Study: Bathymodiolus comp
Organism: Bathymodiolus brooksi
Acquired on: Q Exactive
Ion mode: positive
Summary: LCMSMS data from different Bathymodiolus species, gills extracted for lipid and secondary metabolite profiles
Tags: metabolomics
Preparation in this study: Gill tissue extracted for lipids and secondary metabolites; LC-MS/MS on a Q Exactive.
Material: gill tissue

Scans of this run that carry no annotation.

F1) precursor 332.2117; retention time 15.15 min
0-20% | 91.055,172.943,176.989,190.953,210.056,240.269,242.864,259.877,260.875,268.263,271.273,286.855,303.867,304.865
20-100% | 98.985,269.267,270.270,332.212

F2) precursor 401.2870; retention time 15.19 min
0-20% | 57.071,59.050,63.891,67.055,74.097,85.029,90.978,107.049,127.033,149.059,168.078,181.086,202.064,219.175,235.093,255.159,283.264,301.126,329.192,339.190,355.210,358.143
20-100% | 357.140,401.288

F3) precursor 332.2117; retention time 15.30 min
0-20% | 91.055,176.989,210.056,240.269,259.878,260.875,268.264,271.273,286.854,303.867,304.865
20-100% | 98.985,269.267,270.270,332.212

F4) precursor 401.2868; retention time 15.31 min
0-20% | 57.071,58.923,59.050,81.070,87.044,89.060,95.086,123.018,127.033,139.839,149.060,181.086,195.100,219.174,229.107,301.126,321.179,339.186,355.168,355.209,358.142
20-100% | 357.140,401.287

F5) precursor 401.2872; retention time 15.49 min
0-20% | 57.071,59.050,71.086,77.896,81.071,85.029,92.976,149.060,181.086,202.860,219.175,239.128,255.157,259.171,301.125,321.181,329.194,339.185,345.058,355.208,358.144,395.802
20-100% | 357.140,401.288

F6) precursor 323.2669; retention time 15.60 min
0-20% | 59.050,73.065,101.060,131.070,232.835,250.845,256.880,263.218,264.229,269.893,276.826,277.096,295.835,298.872,308.243,323.266
20-100% | 262.214,294.836

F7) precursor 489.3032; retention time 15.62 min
0-20% | 66.958,177.033,230.896,248.906,409.224,429.281,431.176
20-100% | 489.299

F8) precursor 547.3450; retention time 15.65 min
0-20% | 56.951,60.073,89.060,133.086,161.955,234.053,237.051,256.860,274.872,437.320,477.814
20-100% | 547.341

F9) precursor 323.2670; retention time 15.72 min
0-20% | 59.050,101.060,115.076,131.070,232.836,246.910,250.846,263.218,264.230,269.893,276.825,295.838,300.869,308.244,323.266
20-100% | 262.214,294.836

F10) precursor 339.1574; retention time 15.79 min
0-20% | 57.071,60.082,71.086,81.070,83.086,87.045,89.060,95.086,97.029,101.060,115.076,117.092,158.004,184.020,230.933,237.047,258.878,262.883,267.173,270.877,277.195,278.209,279.057,298.873,302.868,306.242,324.849,328.838
20-100% | 59.050,142.939,217.084,339.157

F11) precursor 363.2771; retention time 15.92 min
0-20% | 59.050,89.060,267.252,270.876,297.065,303.229,327.301,336.804
20-100% | 266.248,302.224

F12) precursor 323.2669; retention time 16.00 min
0-20% | 59.050,66.898,89.060,95.085,101.060,115.076,131.070,232.835,246.911,250.847,263.218,264.229,269.893,276.825,295.836,298.872,300.868,308.243,323.265
20-100% | 262.214,294.835

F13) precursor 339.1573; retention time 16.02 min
0-20% | 57.071,60.081,67.054,69.071,71.086,81.070,83.086,84.081,85.101,87.045,95.086,97.029,97.102,101.060,121.101,126.973,159.885,170.964,184.020,237.047,258.876,262.885,263.062,277.195,278.210,279.054,302.869,306.239,307.152,325.063,328.835
20-100% | 59.050,142.938,217.084,270.877,339.157

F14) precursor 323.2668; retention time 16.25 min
0-20% | 57.071,59.050,95.086,98.985,101.060,115.076,131.070,232.834,246.910,250.846,256.879,263.217,264.230,269.893,276.825,295.837,300.870,308.243,323.266
20-100% | 262.214,294.835

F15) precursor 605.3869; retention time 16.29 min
0-20% | 60.009,104.107,184.140,232.752,256.031,315.294,372.864
20-100% | 605.387

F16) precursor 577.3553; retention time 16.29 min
0-20% | 91.058,131.135,134.034,219.027,272.874,280.186,299.064,378.992,422.723,487.327,505.333
20-100% | 577.353

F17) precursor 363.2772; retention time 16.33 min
0-20% | 59.050,69.071,71.086,89.060,90.977,266.219,267.251,297.064,303.228,336.803
20-100% | 266.248,302.225

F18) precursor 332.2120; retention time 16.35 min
0-20% | 91.055,210.056,240.269,259.878,260.875,268.263,271.272,286.854,303.866,304.864
20-100% | 98.985,269.267,270.270,332.212

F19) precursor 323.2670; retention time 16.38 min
0-20% | 59.050,101.060,115.076,131.071,232.835,250.847,256.879,263.218,264.230,269.894,276.825,295.837,300.870,308.245,323.266
20-100% | 262.214,294.836

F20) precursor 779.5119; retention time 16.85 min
0-20% | 95.944,198.876,263.239,274.150,315.702,505.673
20-100% | 779.513

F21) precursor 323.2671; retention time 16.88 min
0-20% | 67.026,82.027,95.086,101.060,109.101,115.076,117.091,131.070,232.835,246.911,250.846,256.879,263.218,264.230,269.891,276.826,295.837,300.869,308.244,323.266
20-100% | 59.050,262.214,294.836

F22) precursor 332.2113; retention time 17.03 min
0-20% | 91.055,176.988,190.953,210.056,240.269,259.878,260.875,268.263,271.273,286.854,303.866,304.864
20-100% | 98.985,269.267,270.270,332.212

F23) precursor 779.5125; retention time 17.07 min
0-20% | 220.811,240.244,429.372
20-100% | 779.513

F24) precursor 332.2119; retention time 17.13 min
0-20% | 91.055,176.989,190.952,210.056,240.269,242.863,259.877,260.875,268.263,271.273,286.855,303.867,304.865
20-100% | 98.985,269.267,270.270,332.212

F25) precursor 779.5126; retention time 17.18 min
0-20% | 61.012,102.945,306.857,395.092,447.058,460.313,671.345,678.700
20-100% | 779.513

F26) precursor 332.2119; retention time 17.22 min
0-20% | 91.055,176.989,210.057,240.269,259.878,260.875,268.264,271.273,286.854,303.867,304.865
20-100% | 98.985,269.267,270.270,332.212

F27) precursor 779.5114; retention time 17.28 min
0-20% | 233.119,347.239
20-100% | 779.512

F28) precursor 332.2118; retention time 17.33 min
0-20% | 91.055,117.070,176.989,210.057,240.269,242.863,259.878,260.875,268.263,271.273,286.853,303.867,304.865
20-100% | 98.985,269.267,270.270,332.212

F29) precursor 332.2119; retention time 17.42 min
0-20% | 91.055,176.990,210.057,240.269,259.878,260.875,268.263,271.272,286.854,303.867,304.865
20-100% | 98.985,269.267,270.270,332.212

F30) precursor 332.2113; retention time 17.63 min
0-20% | 91.055,176.989,210.056,240.269,242.864,259.878,260.875,268.263,271.272,286.855,303.867,304.865
20-100% | 98.985,269.267,270.270,332.212

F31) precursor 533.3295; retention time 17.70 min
0-20% | 66.883,89.060,274.869,290.030,364.110,364.783,425.151,427.143,453.129,453.249,471.140,487.322,531.075
20-100% | 533.327

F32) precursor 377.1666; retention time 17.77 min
0-20% | 59.050,90.977,271.195,289.205,297.209,313.208,316.223,333.231,336.803
20-100% | 315.220,377.165

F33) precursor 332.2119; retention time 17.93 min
0-20% | 91.054,176.989,210.056,240.268,259.878,260.875,268.263,271.273,286.855,303.867,304.865
20-100% | 98.985,269.267,270.270,332.212

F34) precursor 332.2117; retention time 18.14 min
0-20% | 91.055,176.989,210.056,240.269,242.864,258.877,259.878,260.875,268.263,271.273,286.854,303.867,304.865
20-100% | 98.985,269.267,270.270,332.212

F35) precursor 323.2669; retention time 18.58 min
0-20% | 57.071,59.050,69.071,81.071,83.086,95.086,97.102,101.060,109.101,131.070,232.835,246.912,250.846,256.879,263.217,264.230,269.893,276.827,295.836,308.243,323.267
20-100% | 262.214,294.836

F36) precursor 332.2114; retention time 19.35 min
0-20% | 91.055,98.985,210.056,240.268,242.863,259.878,260.875,268.263,271.272,286.854,303.867,304.865
20-100% | 269.267,270.270,332.212

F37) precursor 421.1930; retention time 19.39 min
0-20% | 57.071,59.050,66.908,69.070,71.086,83.086,85.102,97.102,271.195,289.205,333.230,339.221,341.269,342.240,357.232,360.250,377.258
20-100% | 315.220,341.233,359.247,421.193

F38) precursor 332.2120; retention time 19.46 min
0-20% | 91.055,98.985,210.056,240.269,242.864,259.878,260.875,268.263,271.273,286.854,303.867,304.864
20-100% | 269.267,270.270,332.212

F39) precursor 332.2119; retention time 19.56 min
0-20% | 66.958,91.055,176.989,240.268,242.864,258.877,259.878,260.875,268.263,271.273,286.853,303.867,304.865
20-100% | 98.985,269.267,270.270,332.212

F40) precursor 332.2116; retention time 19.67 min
0-20% | 91.054,176.989,210.056,240.269,242.864,259.878,260.875,268.263,271.272,286.854,303.867,304.864
20-100% | 98.984,269.267,270.270,332.212
